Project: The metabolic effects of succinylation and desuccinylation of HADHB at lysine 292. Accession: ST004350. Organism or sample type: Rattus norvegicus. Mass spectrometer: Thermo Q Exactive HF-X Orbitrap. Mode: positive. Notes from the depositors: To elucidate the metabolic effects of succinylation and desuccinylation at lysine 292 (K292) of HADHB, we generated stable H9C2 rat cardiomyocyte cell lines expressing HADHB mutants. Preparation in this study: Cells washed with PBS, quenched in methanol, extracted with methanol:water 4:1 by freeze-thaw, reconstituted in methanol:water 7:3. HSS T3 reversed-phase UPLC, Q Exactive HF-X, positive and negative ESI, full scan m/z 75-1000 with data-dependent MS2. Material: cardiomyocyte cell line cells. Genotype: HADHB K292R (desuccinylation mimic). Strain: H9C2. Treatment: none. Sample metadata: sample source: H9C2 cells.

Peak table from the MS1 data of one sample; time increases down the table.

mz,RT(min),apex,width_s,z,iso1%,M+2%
393.739,8.78,8.6e6,5,2,59,-
205.017,8.78,8.3e6,4,-,-,-
402.735,8.78,8.1e6,4,-,-,-
406.746,8.78,7.8e6,4,-,-,-
118.047,8.78,7.2e6,5,-,-,-
774.540,8.78,6.6e6,5,1,76,-
358.368,8.78,6.2e6,8,1,26,-
478.329,8.78,6.1e6,5,-,-,-
270.315,8.78,5.6e6,4,-,-,-
401.727,8.78,5.5e6,4,2,38,-
199.014,8.78,5.3e6,3,-,-,-
354.991,8.78,5.1e6,4,-,-,-
399.266,8.78,4.8e6,4,-,-,-
134.530,8.78,4.6e6,4,-,-,-
242.284,8.78,4.4e6,8,-,-,-
209.013,8.78,4.0e6,3,-,-,-
98.962,8.78,3.9e6,5,-,-,-
371.265,8.78,3.8e6,6,-,-,-
419.753,8.78,3.8e6,4,-,-,-
385.753,8.78,3.8e6,4,-,-,-
131.035,8.78,3.6e6,6,-,-,-
103.032,8.78,3.6e6,4,-,-,-
418.749,8.78,3.6e6,4,-,-,-
92.504,8.78,2.9e6,4,-,-,-
195.021,8.78,2.8e6,5,-,-,-
163.991,8.78,2.7e6,10,-,-,-
356.991,8.78,2.4e6,4,-,-,-
692.525,8.78,2.2e6,6,-,-,-
130.035,8.78,2.0e6,8,-,-,-
407.386,8.78,1.4e6,5,-,-,-
370.963,8.79,5.8e6,6,-,-,-
137.530,8.79,5.4e6,22,-,-,-
389.728,8.79,4.5e6,4,2,52,-
310.161,8.79,3.5e6,5,-,-,-
289.139,8.79,3.5e6,4,-,-,-
284.295,8.79,2.2e6,9,-,-,-
270.279,8.79,1.7e6,4,-,-,-
151.061,8.79,1.3e6,8,-,-,-
150.005,8.81,3.7e6,7,-,-,-
343.286,8.81,3.1e6,6,-,-,-
166.086,8.81,2.9e6,19,-,-,-
93.504,8.81,2.7e6,7,-,-,-
130.492,8.82,7.1e6,39,-,-,-
115.016,8.82,4.4e6,8,-,-,-
206.991,8.82,4.2e6,9,-,-,-
116.015,8.82,3.7e6,6,-,-,-
256.264,8.82,2.2e6,11,-,-,-
102.509,8.82,1.9e6,8,-,-,-
160.010,8.82,1.8e6,9,-,-,-
162.984,8.82,1.3e6,5,-,-,-
396.333,8.82,1.1e6,5,-,-,-
208.991,8.83,2.9e6,10,-,-,-
146.165,8.83,2.6e6,6,-,-,-
129.993,8.83,1.5e6,11,-,-,-
204.995,8.84,8.0e6,10,-,-,-
84.045,8.84,7.8e6,52,-,-,-
236.957,8.84,2.9e6,57,-,-,-
165.983,8.86,5.8e6,37,-,-,-
238.952,8.86,9.9e5,5,-,-,-
185.115,8.87,8.9e6,31,-,-,-
140.011,8.87,8.3e6,31,-,-,-
193.006,8.87,2.6e6,34,-,-,-
365.482,8.87,2.1e6,9,-,-,-
112.112,8.87,1.9e6,29,-,-,-
137.037,8.87,1.7e6,10,-,-,-
173.078,8.87,1.1e6,4,-,-,-
98.061,8.88,1.2e6,5,-,-,-
147.031,8.89,4.4e6,28,-,-,-
307.510,8.89,2.8e6,11,-,-,-
114.055,8.89,1.6e6,10,-,-,-
215.981,8.91,4.4e6,32,-,-,-
139.497,8.91,2.2e6,43,-,-,-
194.118,8.91,1.7e6,31,-,-,-
129.536,8.91,1.3e6,5,-,-,-
166.954,8.91,1.0e6,6,-,-,-
205.057,8.91,9.6e5,5,-,-,-
933.407,8.92,4.4e6,4,-,-,-
610.179,8.92,2.3e6,8,-,-,-
188.049,8.92,1.9e6,26,-,-,-
153.077,8.92,1.1e6,6,-,-,-
357.931,8.93,2.1e6,19,-,-,-
235.170,8.93,1.8e6,11,-,-,-
205.086,8.93,1.3e6,10,-,-,-
81.070,8.93,1.3e6,5,-,-,-
145.035,8.96,5.1e6,35,-,-,-
241.002,8.96,2.3e6,14,-,-,-
296.926,8.97,8.2e6,22,-,-,-
591.982,8.97,7.0e6,22,-,-,-
146.019,8.97,6.6e6,43,-,-,-
110.014,8.97,6.4e6,4,-,-,-
881.719,8.97,5.2e6,8,-,-,-
171.993,8.97,2.0e6,23,-,-,-
110.035,8.98,2.5e6,21,-,-,-
108.045,8.98,1.3e6,19,-,-,-
294.931,8.98,1.3e6,4,-,-,-
364.480,8.99,8.5e6,22,2,28,-
126.022,9.01,1.2e6,5,-,-,-
90.009,9.02,1.0e7,39,-,-,-
110.029,9.02,9.9e6,31,-,-,-
138.495,9.02,8.2e6,24,-,-,-
102.115,9.02,1.4e6,16,-,-,-
160.984,9.02,1.4e6,9,-,-,-
97.515,9.03,9.2e6,43,-,-,-
110.027,9.03,8.3e6,25,-,-,-
150.056,9.03,4.0e6,26,-,-,-
110.032,9.03,3.9e6,22,-,-,-
199.975,9.03,3.5e6,23,-,-,-
110.006,9.03,2.7e6,10,-,-,-
98.516,9.03,2.2e6,7,-,-,-
277.970,9.06,1.4e6,20,-,-,-
234.943,9.06,1.4e6,7,-,-,-
218.984,9.07,2.4e6,33,-,-,-
263.011,9.07,1.6e6,23,-,-,-
77.999,9.08,4.8e6,25,-,-,-
202.016,9.08,3.0e6,32,-,-,-
126.535,9.08,1.8e6,33,-,-,-
334.883,9.08,1.5e6,22,-,-,-
119.090,9.08,1.5e6,7,-,-,-
322.465,9.08,1.4e6,12,-,-,-
440.087,9.09,1.4e6,31,-,-,-
105.520,9.11,5.0e6,37,-,-,-
329.935,9.11,4.6e6,18,-,-,-
114.526,9.11,4.1e6,28,-,-,-
122.025,9.11,1.7e6,23,-,-,-
112.023,9.11,1.4e6,6,-,-,-
110.322,9.11,1.2e6,18,-,-,-
110.011,9.12,7.3e6,24,-,-,-
208.070,9.12,2.3e6,25,-,-,-
313.963,9.12,1.3e6,9,-,-,-
109.720,9.12,1.3e6,12,-,-,-
537.166,9.12,1.2e6,37,-,-,-
684.208,9.12,1.0e6,7,-,-,-
119.523,9.13,4.1e6,30,-,-,-
194.022,9.13,2.4e6,30,-,-,-
232.961,9.13,2.1e6,32,-,-,-
297.926,9.13,1.7e6,22,-,-,-
99.010,9.13,1.4e6,22,-,-,-
133.530,9.13,1.3e6,7,-,-,-
138.996,9.13,1.1e6,13,-,-,-
191.962,9.13,1.0e6,13,-,-,-
84.081,9.14,7.7e6,25,-,-,-
119.025,9.14,2.9e6,23,-,-,-
933.469,9.14,2.7e6,5,-,-,-
252.967,9.14,2.0e6,25,-,-,-
549.973,9.14,1.6e6,6,-,-,-
365.482,9.14,1.0e6,7,-,-,-
332.934,9.16,2.3e6,27,-,-,-
378.958,9.16,2.0e6,27,-,-,-
291.253,9.16,1.4e6,7,-,-,-
408.918,9.16,1.4e6,33,-,-,-
108.015,9.16,1.3e6,9,-,-,-
343.968,9.16,1.1e6,5,-,-,-
109.027,9.16,9.3e5,7,-,-,-
125.530,9.17,3.8e6,34,-,-,-
186.076,9.17,1.5e6,12,-,-,-
86.060,9.18,3.0e6,37,-,-,-
85.029,9.18,1.3e6,7,-,-,-
270.934,9.18,1.2e6,29,-,-,-
202.995,9.18,1.0e6,6,-,-,-
284.294,9.18,8.7e5,5,-,-,-
110.012,9.19,6.4e6,20,-,-,-
181.978,9.19,4.2e6,43,-,-,-
190.050,9.19,2.9e6,58,-,-,-
126.022,9.19,1.3e6,16,-,-,-
225.031,9.21,1.0e6,10,-,-,-
196.028,9.21,1.0e6,7,-,-,-
213.016,9.21,9.9e5,12,-,-,-
610.187,9.22,2.3e6,25,-,-,-
187.017,9.22,2.3e6,30,-,-,-
233.960,9.22,1.1e6,8,-,-,-
684.198,9.23,1.4e6,9,-,-,-
185.050,9.24,2.3e6,25,-,-,-
239.030,9.24,1.3e6,28,-,-,-
102.030,9.24,1.3e6,11,-,-,-
100.011,9.24,1.1e6,6,-,-,-
110.013,9.26,5.0e6,14,-,-,-
197.017,9.26,2.7e6,36,-,-,-
881.548,9.26,2.1e6,5,-,-,-
183.010,9.26,1.1e6,11,-,-,-
129.993,9.26,1.1e6,8,-,-,-
160.984,9.26,1.0e6,33,-,-,-
199.039,9.26,9.0e5,10,-,-,-
141.014,9.27,2.0e6,17,-,-,-
107.518,9.27,1.6e6,27,-,-,-
278.971,9.27,1.2e6,9,-,-,-
112.023,9.27,1.1e6,5,-,-,-
151.016,9.27,1.0e6,15,-,-,-
108.015,9.28,1.5e6,7,-,-,-
346.918,9.28,1.3e6,28,-,-,-
129.543,9.28,8.1e5,6,-,-,-
227.060,9.29,3.4e6,29,-,-,-
204.086,9.29,8.4e5,7,-,-,-
143.040,9.31,2.5e6,34,-,-,-
186.024,9.31,9.8e5,4,-,-,-
313.963,9.31,7.6e5,5,-,-,-
112.967,9.32,1.7e6,29,-,-,-
166.023,9.32,1.6e6,26,-,-,-
150.020,9.32,1.5e6,37,-,-,-
149.988,9.32,8.9e5,26,-,-,-
115.522,9.33,3.3e6,23,-,-,-
